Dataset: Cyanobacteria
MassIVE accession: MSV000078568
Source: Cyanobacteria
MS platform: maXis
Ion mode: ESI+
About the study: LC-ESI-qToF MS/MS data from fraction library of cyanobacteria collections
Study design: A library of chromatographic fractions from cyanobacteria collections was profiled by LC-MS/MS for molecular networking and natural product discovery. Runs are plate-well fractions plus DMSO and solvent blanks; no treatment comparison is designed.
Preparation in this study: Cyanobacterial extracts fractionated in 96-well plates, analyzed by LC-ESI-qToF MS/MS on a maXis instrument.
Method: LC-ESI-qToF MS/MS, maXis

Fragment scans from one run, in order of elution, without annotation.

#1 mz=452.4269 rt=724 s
strong (>30%): 127.1461 174.0815 207.9686 214.2566 226.9488 228.2715 232.9077 266.1994 303.3062 315.1641 319.9545 326.8823 335.2237 341.9275 347.0351 369.9804 371.1640 380.1731 383.3222 385.0500 385.1241 385.2335 405.2567 407.3504 413.2667 414.2589 449.3606 450.1966 450.2888 450.8212
medium (5-30%): 449.2275

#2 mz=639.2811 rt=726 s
strong (>30%): 95.0860 122.0995 129.9888 130.1590 150.1240 158.9615 226.9499 265.9692 311.2939 312.3161 337.2154 339.2260 341.2542 362.9318 364.9643 418.9536 439.2106 474.2272 569.3083 569.7267 637.3430 637.4022 637.4999
medium (5-30%): 304.9751 325.2078 364.0715 401.9345 420.2293 472.3701 472.8848 502.9672 504.9179 593.5859 597.4641 635.3679 635.4208

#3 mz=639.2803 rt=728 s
strong (>30%): 158.9632 173.0902 219.1626 226.9472 227.9567 256.9662 283.2650 284.2635 299.1958 347.1678 350.3822 363.9154 367.0652 399.2816 405.1518 417.3051 432.9067 467.8997 473.2102 507.1298 513.2932 569.3084 570.3131 573.4271 582.6362 591.2933 594.9870 606.3889 636.4338 637.3929 637.4269 637.5212 639.2753

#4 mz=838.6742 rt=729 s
strong (>30%): 226.9492
medium (5-30%): 158.9652 200.8505 203.1072 205.1284 227.9546 279.1570 294.9332 295.9349 362.9235 363.1982 365.9641 368.1218 430.9131 431.9162 441.2891 461.2647 463.3268 495.5770 498.8950 500.9023 566.8820 567.8840 634.8686 673.8870 700.6672 702.8660 734.5770 739.7201 765.5562 769.4094 770.8408 771.4767 820.6210 835.5850 836.5767

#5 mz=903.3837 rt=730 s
strong (>30%): 226.9518 537.2380 538.2536 565.2419 581.2171 587.2637 625.2617 626.2654 631.2488
medium (5-30%): 158.9646 362.9305 430.9139 494.5655 498.8959 503.2405 520.2596 521.2573 522.2509 533.2590 539.2586 555.2311 566.2475 566.8875 572.2371 582.2707 599.2161 606.2487 607.2536 608.2453 613.2368 632.2492 634.8738 702.8688 770.8470 799.5345 836.6018

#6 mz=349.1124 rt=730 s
strong (>30%): 129.9841 213.0173 223.1722 230.1038 289.1556 311.2300 347.1670 349.1139
medium (5-30%): 346.1288

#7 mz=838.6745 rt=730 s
strong (>30%): 226.9517 634.8720 702.8671
medium (5-30%): 138.0595 158.9624 197.9765 203.1214 227.9588 228.9582 242.9184 257.0778 273.1457 294.9397 362.9251 379.2302 430.9153 431.2581 469.9163 498.8918 565.2372 566.8882 590.9363 600.4697 605.9481 612.4210 635.8762 671.5132 697.4688 719.5063 770.8561 770.9780 771.4900 835.5912 835.6562 836.5919 837.0277

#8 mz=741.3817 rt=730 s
strong (>30%): 149.0919 158.9630 226.9495 243.1355 249.0946 265.9616 266.9981 285.1431 335.1793 352.8972 364.2723 402.9479 433.0517 442.2930 447.8893 455.3098 469.9307 501.2811 540.8819 589.4958 605.9089 655.4884 656.4959 657.5204 693.5068 697.1534 699.4576 700.4688 737.5927 738.5099 739.4965 739.5533
medium (5-30%): 126.1338 197.9733 415.0320 699.5145

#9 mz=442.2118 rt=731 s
strong (>30%): 133.0625 164.9140 169.9008 174.0759 175.1145 217.1025 243.9335 279.2335 300.1706 304.9678 372.1645 373.1556 399.2418 439.2334 439.3060 439.5105 440.2699 440.3951

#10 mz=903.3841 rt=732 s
strong (>30%): 226.9499 503.2396 537.2422 538.2547 565.2421 566.2466 607.2554 625.2624 626.2682 631.2523
medium (5-30%): 362.9277 430.9007 493.2479 504.2437 521.2544 539.2601 547.2399 555.2296 567.2479 569.2700 579.2613 581.2142 581.2750 582.2679 587.2670 599.2224 606.2430 613.2376 623.2474 624.2609 634.8669 702.8541 771.8477 834.6310 885.5546 900.5593

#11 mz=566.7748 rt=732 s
strong (>30%): 158.9609 226.9496 362.9236 430.9160
medium (5-30%): 98.9806 157.0956 183.1142 227.9525 256.2592 270.2730 282.3134 294.9329 314.3311 325.0970 339.2287 363.9255 373.2142 431.9108 452.4834 455.3152 459.2810 483.1872 495.3968 498.9006 515.8931 520.0549 520.5871 521.5624 522.5577 523.4136 529.3759 532.8519 563.8581 564.4547 564.6058 564.6678

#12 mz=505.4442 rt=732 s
strong (>30%): 156.0797 231.0803 243.1144 256.2959 259.1116 265.9641 271.7112 288.1624 301.0131 304.9825 315.1713 320.8523 371.1566 371.1911 413.6519 421.2216 437.2349 439.2320 440.9727 457.3938 466.9760 503.2763 503.3616
medium (5-30%): 149.0169 241.1576 271.3013 282.9439 298.9696 300.9744 457.2767 458.2879 459.2810 478.4359

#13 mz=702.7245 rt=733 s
strong (>30%): 158.9610 226.9520 430.9119 699.4476 700.4508
medium (5-30%): 93.0672 152.8325 179.1399 274.9742 289.1762 294.9413 307.2240 315.1885 362.9249 379.2345 391.3577 398.2529 401.9357 432.9268 484.2983 498.8964 498.9845 504.5704 527.2438 545.3760 566.8883 567.8712 589.5496 593.9155 634.8663 635.4932 653.4100 657.3731 660.5452 669.9468 700.5684

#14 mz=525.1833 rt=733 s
strong (>30%): 522.5921 523.5999
medium (5-30%): 128.1464 184.8857 189.0856 265.9622 270.2728 271.2747 282.3146 283.3185 284.2940 287.1192 297.3404 298.6732 303.1365 325.0612 371.1292 388.8621 403.2040 418.2573 421.0414 455.3230 458.2873 458.9392 465.5230 482.2380 492.3052 521.5481 521.5844 522.6785 523.2717 523.4311

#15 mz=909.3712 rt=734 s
strong (>30%): 581.2122 631.2500 632.2515
medium (5-30%): 226.9497 494.5605 537.2215 538.2238 555.2335 556.2397 566.8901 571.2328 573.2439 582.2183 583.2193 587.2582 599.2285 613.2390 614.2416 626.2739 627.2725 633.2542 904.5608 905.5651 906.5723
weak (<5%): 362.9235 430.9133 495.5660 540.2596 567.2418 572.2318 589.2750 600.2260 634.8785 702.8624 770.8467 907.5750

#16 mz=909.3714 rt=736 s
strong (>30%): 494.5639 537.2198 581.2120 631.2487 632.2488 905.5685
medium (5-30%): 226.9486 362.9235 430.9071 495.5642 498.8972 511.2447 513.2134 538.2219 539.2484 555.2350 556.2367 557.2256 559.2222 566.8943 567.2462 572.2288 582.2150 587.2579 588.2643 599.2249 613.2394 614.2401 627.2686 633.2508 634.8740 702.8592 770.8453 904.5611 906.5739 907.5767

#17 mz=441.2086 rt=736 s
strong (>30%): 129.9883 202.0813 268.2961 282.3101 307.2994 371.1600 373.1467 395.3588 399.2246 399.2549 438.2201 438.2525 438.5005 439.2335 439.3379 439.4670 439.4960 439.5316

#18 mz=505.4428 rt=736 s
strong (>30%): 150.1379 183.0916 184.8838 187.0410 206.9987 219.0971 243.9390 245.0933 252.8703 254.1375 255.2799 265.9676 270.3076 284.3364 288.1405 300.9743 301.1702 301.9027 319.1241 355.1349 433.3277 435.2310 437.2363 438.2358 441.2903 457.2593 460.9301 461.3702 501.9034 502.4117 503.2759 503.3462 503.4047 503.8266
medium (5-30%): 226.2507

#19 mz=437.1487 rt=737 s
strong (>30%): 149.0188 161.0223 165.0134 184.8886 184.9761 185.8892 233.1013 253.1239 279.1732 291.9500 299.0508 300.9621 315.1100 351.1830 371.1206 371.1586 372.1640 391.2976 394.4212 395.3623 398.1327 434.1776 434.2744 434.3212 434.4019 435.2208 435.2868 437.1434

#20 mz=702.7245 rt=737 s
strong (>30%): 158.9627 226.9509 430.9099 498.8951
medium (5-30%): 159.9610 174.9379 191.0685 197.9730 217.1579 218.9208 221.1344 227.9501 243.9332 262.1462 265.9680 294.9302 296.0133 301.1673 326.0687 339.2273 359.2496 362.9232 420.8892 431.9163 433.9334 447.9008 566.8861 576.5706 627.5110 650.4362 698.4805 699.4041 699.6083 699.9866 700.5067 700.6605

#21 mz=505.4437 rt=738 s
strong (>30%): 201.0449 254.2859 320.8584 331.2198 437.2387 503.2769 503.3590
medium (5-30%): 150.1284 177.2085 200.1009 221.1847 226.2591 226.9510 231.0945 233.9162 248.1279 254.1316 256.2645 256.2980 265.9648 282.9461 285.3010 303.0626 320.9401 371.1625 372.1832 389.8426 421.2188 434.2402 434.2734 441.3471 468.2994 496.3120 502.3372 502.4884

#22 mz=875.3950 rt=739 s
strong (>30%): 226.9486 430.9122 503.2415 537.2480 538.2506 553.2714 565.2438 596.2629 597.2659 598.2701
medium (5-30%): 216.9206 243.9459 308.1449 346.1600 362.9266 431.9118 432.9355 455.2728 494.5680 498.8940 504.2422 505.2511 539.2375 552.2759 554.2896 566.2440 566.8860 579.2493 599.2708 634.8717 741.8632 804.8398 872.5825 872.6240 873.5549 873.6855

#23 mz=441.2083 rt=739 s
strong (>30%): 161.0957 205.1198 226.9515 286.3202 304.9736 309.2077 310.1742 311.2825 337.1346 371.1095 371.1630 371.2321 397.3487 399.2331 436.2125 438.2370 438.4789 439.2353 439.2796 439.3305 439.4620 439.5035

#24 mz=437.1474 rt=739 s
strong (>30%): 109.8714 143.0272 149.0189 198.1804 217.0056 258.0645 283.1674 290.1375 300.9156 320.8655 324.2570 369.8877 371.1635 372.8864 374.2671 375.0335 412.8618 418.3706 434.2837 434.7259 435.2426 435.2794 435.3817

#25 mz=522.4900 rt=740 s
strong (>30%): 123.1129 129.9819 175.1225 254.9830 260.1306 266.9658 267.0828 270.2748 270.3123 284.2938 299.3577 312.3369 316.1854 346.2492 389.3015 394.1810 430.9138 433.6939 438.1600 439.1477 455.3202 456.8271 462.2443 486.2925 490.3158 490.8094 503.3150 504.5031 519.3734 519.5786 519.8043 519.8451 520.3397 520.4532 520.5383 520.5739

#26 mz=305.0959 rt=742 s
strong (>30%): 121.1057 163.8481 163.8838 171.1042 198.9915 303.1113 303.1446

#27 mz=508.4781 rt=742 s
strong (>30%): 239.9664 256.2991 284.3005 371.1582 437.2412 438.2361 441.2973 442.2918 505.5484 506.5424
medium (5-30%): 129.9891 135.0026 172.1156 189.0203 198.2119 216.9155 226.9520 255.2855 256.2657 282.2784 284.3347 287.1521 301.1514 307.0955 351.3412 381.1873 382.2675 441.2529 446.3418 463.4312 489.8104 497.3165 505.4216 506.3063 506.7888

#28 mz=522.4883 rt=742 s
strong (>30%): 127.1440 142.1581 177.1643 239.1410 240.2593 257.3051 267.1810 270.2863 279.1745 283.2587 284.2911 317.1173 317.9151 330.8392 336.3616 366.4070 387.1304 410.4127 452.1619 455.2772 455.3105 457.3174 475.2815 483.3363 485.7979 503.2983 504.3077 518.3820 519.3701 519.4426 519.6131 519.8469 520.3370 520.4953 520.5752 522.4946

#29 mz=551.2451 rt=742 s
strong (>30%): 122.0975 136.1076 158.9642 186.0827 187.9440 197.9738 215.1140 247.1207 254.2820 265.9757 281.2196 281.9374 282.3161 284.3079 381.3150 403.2407 403.9243 422.4601 425.2170 430.9210 439.2822 465.5166 481.2603 482.2610 485.3244 493.5519 503.3044 508.5435 509.5481 510.5650 540.8927 548.3654 548.5042 548.8631 549.4040 549.4484

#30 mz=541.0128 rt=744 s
strong (>30%): 122.0976 130.1594 158.9568 241.0960 265.9599 267.9787 270.9803 284.0297 302.0570 337.1420 373.1992 401.9594 430.9812 453.1614 458.9336 470.3378 473.1846 476.2063 476.9535 497.0152 500.9979 510.3406 537.6119 538.3351 538.5948 539.3137 539.4340
medium (5-30%): 147.0657 282.0446 300.9651 406.9536 429.1655 494.5336 507.1227 521.7721 522.4678
